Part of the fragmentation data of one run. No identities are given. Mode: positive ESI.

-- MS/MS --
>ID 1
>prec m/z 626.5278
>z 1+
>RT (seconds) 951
# m/z	intensità [%]
263.131	3
264.184	4
327.187	19
328.215	26
329.201	20
463.293	16
464.294	63
465.292	100
609.333	7

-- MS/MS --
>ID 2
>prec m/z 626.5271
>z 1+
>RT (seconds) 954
# m/z	intensità [%]
263.121	3
264.194	3
327.158	20
328.191	31
329.181	20
463.334	17
464.333	57
465.350	100
609.338	8

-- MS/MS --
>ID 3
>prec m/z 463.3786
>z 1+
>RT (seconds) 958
# m/z	intensità [%]
107.114	7
109.134	16
119.114	12
121.143	24
123.106	12
127.108	32
131.083	8
133.080	18
135.108	21
137.107	10
145.091	9
147.124	18
149.127	21
161.095	18
163.080	25
173.124	8
175.124	21
177.152	15
189.119	13
191.159	7
201.167	30
203.150	7
245.165	38
249.173	8
263.177	90
301.196	10
319.188	100
389.295	16

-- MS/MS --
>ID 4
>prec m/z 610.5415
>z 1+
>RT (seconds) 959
# m/z	intensità [%]
221.045	6
263.319	3
266.920	7
281.056	8
311.274	6
313.200	51
337.192	26
339.272	7
354.978	100
370.997	5
575.364	45
575.868	6
576.943	3
591.495	4
592.471	16
593.365	24

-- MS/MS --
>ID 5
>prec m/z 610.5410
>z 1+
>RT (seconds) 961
# m/z	intensità [%]
221.061	6
245.289	2
263.218	6
266.996	8
281.127	6
311.153	11
313.202	95
330.863	2
337.206	51
339.167	15
354.972	100
370.921	4
414.907	2
575.398	81
575.924	2
576.968	3
591.470	8
592.528	19
593.308	28

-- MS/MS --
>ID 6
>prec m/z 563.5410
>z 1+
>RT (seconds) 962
# m/z	intensità [%]
195.096	5
279.274	3
283.226	2
285.303	15
298.235	3
304.280	18
307.212	89
313.377	7
475.319	2
494.950	12
528.487	100
544.768	2
545.353	15
545.936	30

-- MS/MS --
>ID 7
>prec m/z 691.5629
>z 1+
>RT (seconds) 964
# m/z	intensità [%]
191.129	6
303.133	7
337.263	25
339.401	22
340.406	22
351.233	46
352.093	78
353.203	66
355.299	100
359.339	61
363.280	16
369.221	6
379.364	3
385.284	20
389.314	5
407.127	41
407.690	24
408.344	90
409.301	95
411.181	87
411.727	3
419.182	3
494.405	8
623.130	21
645.378	22
657.044	6
673.430	8
674.405	5

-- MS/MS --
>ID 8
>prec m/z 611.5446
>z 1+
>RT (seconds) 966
# m/z	intensità [%]
221.145	7
245.222	2
267.019	7
268.018	5
281.015	7
282.037	8
283.203	4
311.259	2
312.082	4
313.233	37
314.309	32
337.244	18
338.203	25
339.277	7
340.318	6
354.996	78
355.955	100
370.904	4
371.852	3
575.432	3
576.425	66
577.890	5
593.352	4
594.212	33

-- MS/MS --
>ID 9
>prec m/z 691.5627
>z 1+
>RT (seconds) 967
# m/z	intensità [%]
177.141	5
327.216	6
337.241	20
339.293	36
351.217	59
352.282	100
353.224	93
354.400	5
355.247	81
359.298	51
361.397	31
362.318	10
381.279	11
384.227	6
386.101	10
407.194	33
408.264	72
409.111	64
411.332	68
420.142	5
519.325	5
536.856	6
622.903	8
623.552	8
631.294	16
646.037	6
656.416	5
674.537	14

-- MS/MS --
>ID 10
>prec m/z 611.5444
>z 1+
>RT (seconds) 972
# m/z	intensità [%]
221.125	5
222.035	3
267.106	5
267.976	4
281.112	6
282.152	5
312.240	3
313.159	15
314.205	18
337.299	9
338.332	9
339.278	3
340.165	2
354.430	2
354.996	70
356.009	100
371.996	6
576.513	26
593.649	15
594.479	5

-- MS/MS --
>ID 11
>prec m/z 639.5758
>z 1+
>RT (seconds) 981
# m/z	intensità [%]
311.347	3
313.346	17
327.153	56
335.180	7
341.203	7
342.296	8
361.354	3
383.166	100
463.264	6
464.360	9
477.362	4
478.298	14
604.515	5
622.430	3

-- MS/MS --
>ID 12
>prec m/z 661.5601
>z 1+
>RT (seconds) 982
# m/z	intensità [%]
227.127	3
270.256	6
288.282	14
313.293	12
332.956	4
339.145	55
340.224	39
362.325	10
375.359	9
387.457	5
615.134	3
626.591	20
643.539	11
644.528	100

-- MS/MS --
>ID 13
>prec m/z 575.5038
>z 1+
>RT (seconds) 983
# m/z	intensità [%]
133.104	7
135.105	13
145.074	7
147.138	10
149.118	20
151.185	8
161.109	15
163.114	21
171.053	5
173.206	7
175.119	16
187.128	6
219.118	8
221.136	8
237.158	21
239.087	20
245.166	37
249.215	6
263.152	72
265.191	21
301.228	12
311.235	10
313.222	85
319.197	100
335.195	9
339.347	14
483.423	8
501.378	25

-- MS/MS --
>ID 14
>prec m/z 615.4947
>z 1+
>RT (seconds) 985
# m/z	intensità [%]
303.185	20
313.153	18
333.209	9
335.148	12
337.225	16
339.345	6
341.271	5
359.185	100
361.181	10
453.406	4
539.475	3
550.502	3
597.340	2

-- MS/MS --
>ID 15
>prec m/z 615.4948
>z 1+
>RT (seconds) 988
# m/z	intensità [%]
303.192	28
313.228	14
333.219	5
335.278	10
337.251	16
339.321	3
341.363	2
359.144	100
361.201	6
539.416	3

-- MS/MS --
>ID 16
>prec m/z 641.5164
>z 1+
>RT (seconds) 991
# m/z	intensità [%]
303.154	28
305.170	8
313.290	2
327.147	7
328.074	6
337.234	25
339.291	24
341.175	18
342.174	10
343.342	3
359.195	100
361.192	40
367.240	5
368.284	4
383.245	7
384.229	8
385.271	3
465.411	4
479.420	4
623.507	3
624.555	4

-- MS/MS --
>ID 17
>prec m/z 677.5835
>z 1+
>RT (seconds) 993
# m/z	intensità [%]
187.208	3
201.193	7
203.229	6
204.203	5
229.240	5
260.280	3
269.223	23
270.184	21
287.188	37
288.175	32
298.276	3
315.290	3
316.228	5
327.381	14
328.281	5
355.209	95
356.236	100
372.272	4
407.196	3
487.322	12
488.288	37
515.473	24
516.360	69
617.302	6
631.412	7
642.539	12
659.680	6
660.375	89

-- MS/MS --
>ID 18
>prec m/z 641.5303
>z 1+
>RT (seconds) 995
# m/z	intensità [%]
283.334	4
303.108	30
305.246	12
337.217	19
339.166	23
341.240	12
342.412	5
359.149	100
361.233	39
367.286	2
368.326	3
385.266	3
464.449	4
465.261	3
479.492	3
622.368	2
623.311	4

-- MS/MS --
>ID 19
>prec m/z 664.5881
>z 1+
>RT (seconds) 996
# m/z	intensità [%]
325.302	5
337.403	2
339.280	15
340.154	3
341.310	10
346.278	3
361.206	5
367.376	8
412.382	3
475.049	2
489.511	4
503.490	5
551.264	8
552.222	20
601.588	70
607.252	21
608.228	100
619.366	13
629.054	6
629.634	4
646.472	17
647.565	29

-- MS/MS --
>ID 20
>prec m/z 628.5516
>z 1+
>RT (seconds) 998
# m/z	intensità [%]
327.166	15
328.180	17
329.255	3
355.195	2
465.348	29
466.309	100
467.350	27
610.343	12
611.540	3

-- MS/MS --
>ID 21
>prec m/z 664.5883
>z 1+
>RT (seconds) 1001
# m/z	intensità [%]
241.048	2
289.316	4
313.373	2
326.326	3
337.393	5
339.336	5
340.383	5
341.359	7
367.300	11
400.359	2
489.408	3
503.293	6
551.258	11
552.305	17
601.429	30
606.565	5
607.233	41
608.214	100
619.286	8
628.519	20
629.538	9
646.540	77
647.429	28

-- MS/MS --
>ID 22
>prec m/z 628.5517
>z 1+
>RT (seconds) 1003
# m/z	intensità [%]
327.178	15
328.216	18
329.192	4
465.351	30
466.353	100
467.345	35
610.336	15
611.379	5

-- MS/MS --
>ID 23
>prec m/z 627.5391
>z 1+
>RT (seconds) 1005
# m/z	intensità [%]
327.179	24
328.200	15
465.366	80
466.334	100
609.403	6
610.360	12

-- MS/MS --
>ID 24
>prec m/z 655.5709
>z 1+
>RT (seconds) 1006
# m/z	intensità [%]
325.273	5
343.036	16
361.273	6
369.287	76
377.005	31
411.182	6
431.091	5
433.407	10
466.729	17
493.182	5
494.316	13
511.448	100
586.866	12
597.497	11
620.405	14

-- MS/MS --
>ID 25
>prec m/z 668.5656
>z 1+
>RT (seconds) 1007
# m/z	intensità [%]
283.353	19
311.324	100
329.347	7
330.395	8
338.328	4
339.193	14
357.214	3
359.313	5
360.145	5
365.320	4
385.226	4
387.314	4
388.273	10
523.320	5
608.954	4
618.683	4
645.500	9

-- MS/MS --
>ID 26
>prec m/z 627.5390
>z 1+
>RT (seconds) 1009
# m/z	intensità [%]
327.210	17
328.203	15
465.393	43
466.339	100
610.345	13

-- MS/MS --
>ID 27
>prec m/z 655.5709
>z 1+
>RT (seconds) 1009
# m/z	intensità [%]
279.089	14
327.000	2
349.245	36
356.301	13
368.182	3
369.312	100
381.452	10
399.168	12
403.455	3
416.948	8
465.182	3
466.306	35
489.325	8
493.532	25
494.507	6
510.681	11
511.285	16
563.675	7
610.545	3
637.636	3

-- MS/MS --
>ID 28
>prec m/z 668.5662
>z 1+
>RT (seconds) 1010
# m/z	intensità [%]
283.343	39
311.350	79
312.230	100
313.355	35
330.350	10
332.049	3
339.277	6
340.269	8
341.042	3
359.130	11
360.312	5
366.137	3
385.450	6
387.350	7
395.331	8
493.581	4
507.599	4
549.405	3
587.629	10
659.443	9

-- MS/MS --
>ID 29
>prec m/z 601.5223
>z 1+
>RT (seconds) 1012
# m/z	intensità [%]
245.210	3
263.169	4
265.188	5
319.250	7
327.203	24
328.180	23
339.240	5
439.339	44
440.324	100
509.340	2
527.412	6
545.459	4

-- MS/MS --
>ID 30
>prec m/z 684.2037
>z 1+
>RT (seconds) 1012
# m/z	intensità [%]
206.991	2
221.065	4
266.979	5
281.040	3
340.952	35
354.986	20
428.948	100
444.845	3

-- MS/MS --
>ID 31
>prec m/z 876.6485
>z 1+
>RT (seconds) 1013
# m/z	intensità [%]
283.000	2
548.532	14
550.357	100
566.348	67
568.303	49
575.572	15
577.384	53
590.183	9
594.490	6
601.589	5
603.864	9
619.507	5
740.684	13
776.621	18
817.364	3
858.616	13
859.727	2

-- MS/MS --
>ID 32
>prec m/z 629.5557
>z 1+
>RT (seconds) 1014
# m/z	intensità [%]
173.223	2
193.235	2
205.089	4
262.324	4
305.051	3
313.315	2
319.962	2
327.052	4
327.683	2
328.259	21
328.778	2
329.311	14
341.859	3
346.360	3
356.127	8
447.331	2
463.172	4
465.436	6
466.283	34
467.367	61
468.351	100
485.271	3
519.132	3
554.766	2
555.699	7
612.209	24

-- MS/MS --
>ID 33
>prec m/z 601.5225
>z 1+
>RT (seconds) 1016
# m/z	intensità [%]
245.268	2
263.200	3
265.222	4
319.244	5
327.210	29
328.207	23
339.274	4
439.380	58
440.329	100
527.463	4
545.404	4

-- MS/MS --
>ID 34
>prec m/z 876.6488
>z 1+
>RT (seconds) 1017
# m/z	intensità [%]
493.323	4
548.493	53
550.272	100
566.403	71
568.439	22
575.514	4
577.441	16
579.507	3
603.508	6
672.636	2
693.772	4

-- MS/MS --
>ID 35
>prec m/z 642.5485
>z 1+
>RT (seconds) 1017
# m/z	intensità [%]
204.141	3
303.220	22
304.319	44
305.190	9
337.388	20
338.332	20
339.286	22
340.219	10
342.680	3
359.123	86
360.312	100
361.328	25
362.277	54
369.190	12
385.416	5
386.264	11
624.654	5
625.289	5

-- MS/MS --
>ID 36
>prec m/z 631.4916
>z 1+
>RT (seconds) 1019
# m/z	intensità [%]
327.183	4
349.144	19
465.322	30
487.283	100

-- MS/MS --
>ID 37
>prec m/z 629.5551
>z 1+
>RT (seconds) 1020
# m/z	intensità [%]
288.273	2
291.110	4
327.188	7
328.187	20
329.203	12
330.403	9
332.181	3
349.280	2
355.403	2
356.089	2
359.358	7
361.357	8
365.232	2
439.168	3
463.322	5
465.543	5
466.394	29
467.372	86
468.307	100
474.274	3
485.459	4
555.468	4
573.093	5
612.275	28

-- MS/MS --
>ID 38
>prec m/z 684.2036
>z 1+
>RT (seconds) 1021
# m/z	intensità [%]
221.058	3
266.958	4
281.009	3
340.961	35
354.972	19
428.940	100
444.901	3

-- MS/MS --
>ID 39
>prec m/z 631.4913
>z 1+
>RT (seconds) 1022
# m/z	intensità [%]
327.191	4
349.156	19
465.287	33
487.287	100

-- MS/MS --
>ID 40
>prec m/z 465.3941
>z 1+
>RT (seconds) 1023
# m/z	intensità [%]
107.101	2
109.091	11
111.143	3
121.126	12
123.125	5
127.050	27
135.084	17
137.125	4
149.108	13
151.138	6
153.093	3
165.107	5
171.122	3
177.126	3
201.058	8
247.194	29
265.173	100
321.227	9
391.268	8
447.398	2

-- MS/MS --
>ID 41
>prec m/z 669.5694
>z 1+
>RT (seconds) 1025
# m/z	intensità [%]
237.219	6
249.315	5
255.229	5
269.152	31
281.190	12
284.318	6
293.178	52
295.254	18
311.305	100
311.955	4
312.662	19
313.337	50
329.361	8
331.412	5
339.344	63
341.335	84
353.044	4
367.336	9
385.331	39
386.354	8
387.340	20
480.406	8
511.449	13
516.099	10
533.708	13
552.870	4
633.490	6
651.452	78

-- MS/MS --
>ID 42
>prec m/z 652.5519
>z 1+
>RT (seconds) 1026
# m/z	intensità [%]
245.166	3
263.147	7
327.174	5
355.203	66
463.303	84
491.313	100
635.255	8

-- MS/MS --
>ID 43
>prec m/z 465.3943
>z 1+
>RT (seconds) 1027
# m/z	intensità [%]
109.147	12
111.127	2
121.153	12
123.163	5
127.061	31
135.084	18
137.165	3
149.132	13
151.139	5
153.138	4
163.204	7
165.076	6
171.143	3
177.119	4
179.160	2
201.098	7
247.176	25
265.185	100
303.219	2
321.184	9
391.251	8
446.356	3
447.297	3

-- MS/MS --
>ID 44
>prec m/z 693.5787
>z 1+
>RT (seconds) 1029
# m/z	intensità [%]
165.093	13
185.179	9
195.191	25
209.110	12
211.231	9
249.226	11
339.374	37
351.218	32
352.266	42
353.370	10
355.259	100
359.200	13
361.259	39
363.227	10
364.753	8
383.374	91
408.235	49
409.170	13
411.305	34
413.401	30
425.399	8
437.413	14
465.283	25
488.818	11
624.770	9
658.454	8
675.644	11
676.545	45

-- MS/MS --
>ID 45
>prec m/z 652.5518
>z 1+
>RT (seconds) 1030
# m/z	intensità [%]
263.186	7
327.154	5
355.226	69
462.750	2
463.308	90
491.323	100
635.288	8

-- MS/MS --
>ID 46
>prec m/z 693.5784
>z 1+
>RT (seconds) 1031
# m/z	intensità [%]
181.129	12
205.048	10
209.042	12
252.772	8
310.286	10
323.131	8
329.318	7
351.294	36
352.399	45
353.239	26
354.300	14
355.316	100
357.356	10
359.380	12
361.177	7
383.197	69
396.231	7
407.277	13
408.343	57
409.321	14
411.398	34
419.447	8
437.278	10
465.405	12
591.178	9
624.771	22
675.546	18
676.553	19

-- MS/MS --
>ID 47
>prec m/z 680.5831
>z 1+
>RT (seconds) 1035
# m/z	intensità [%]
283.050	14
289.273	7
290.273	6
306.091	6
311.299	47
312.091	9
325.306	61
355.148	57
361.273	6
381.443	50
383.277	90
384.233	12
405.273	5
407.273	29
409.317	12
424.282	24
463.389	43
464.386	47
489.350	20
490.189	34
491.438	100
519.490	47
577.545	5
617.264	25
645.545	7
661.675	53
662.546	58
663.319	81

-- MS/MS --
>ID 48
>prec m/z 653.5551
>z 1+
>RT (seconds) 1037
# m/z	intensità [%]
263.151	6
264.222	4
327.161	4
328.310	4
355.186	48
356.213	44
463.329	31
464.310	91
491.373	28
492.344	100
618.494	2
636.448	8

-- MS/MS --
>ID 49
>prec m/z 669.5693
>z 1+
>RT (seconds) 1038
# m/z	intensità [%]
197.220	3
213.271	4
265.007	5
269.095	10
283.221	7
293.281	47
311.208	100
312.383	12
313.136	4
327.135	12
328.244	10
329.361	13
339.106	5
341.380	89
369.311	10
370.322	8
383.195	13
384.189	21
385.340	31
386.141	3
387.350	14
533.554	5
541.874	3
557.320	3
559.459	6
578.557	7
651.624	43
652.497	6

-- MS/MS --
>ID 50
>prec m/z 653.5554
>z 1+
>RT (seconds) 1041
# m/z	intensità [%]
263.107	4
264.125	4
327.269	4
328.240	2
355.237	40
356.230	47
463.290	32
464.293	88
491.332	36
492.326	100
618.366	3
636.262	12

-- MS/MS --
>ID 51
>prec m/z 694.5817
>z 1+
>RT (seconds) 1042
# m/z	intensità [%]
208.959	6
227.228	4
309.327	12
311.290	22
355.327	27
356.222	25
362.235	20
367.370	8
372.797	9
383.290	8
384.328	9
395.230	17
397.206	27
408.051	4
412.195	15
421.353	51
423.162	11
438.318	6
558.334	7
575.627	100
588.401	4
636.276	7
637.602	4
649.091	6
650.325	5
659.517	13
676.640	7
677.544	35

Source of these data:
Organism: Mus musculus
MS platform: LTQ-FT Thermo Scientific
Study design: Lipid droplets were isolated from hepatocytes of mice that were fed normal chow, fasted, or fed a high-fat diet. Lipidomic profiles of triacylglycerols and phospholipids were compared to see how nutritional stress changes the lipid droplet lipidome.
Sample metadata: treatment: fed normal chow diet; material: hepatocyte lipid droplets; method: phospholipid positive mode LC-MS, FT-ICR; genotype: wild type
Project: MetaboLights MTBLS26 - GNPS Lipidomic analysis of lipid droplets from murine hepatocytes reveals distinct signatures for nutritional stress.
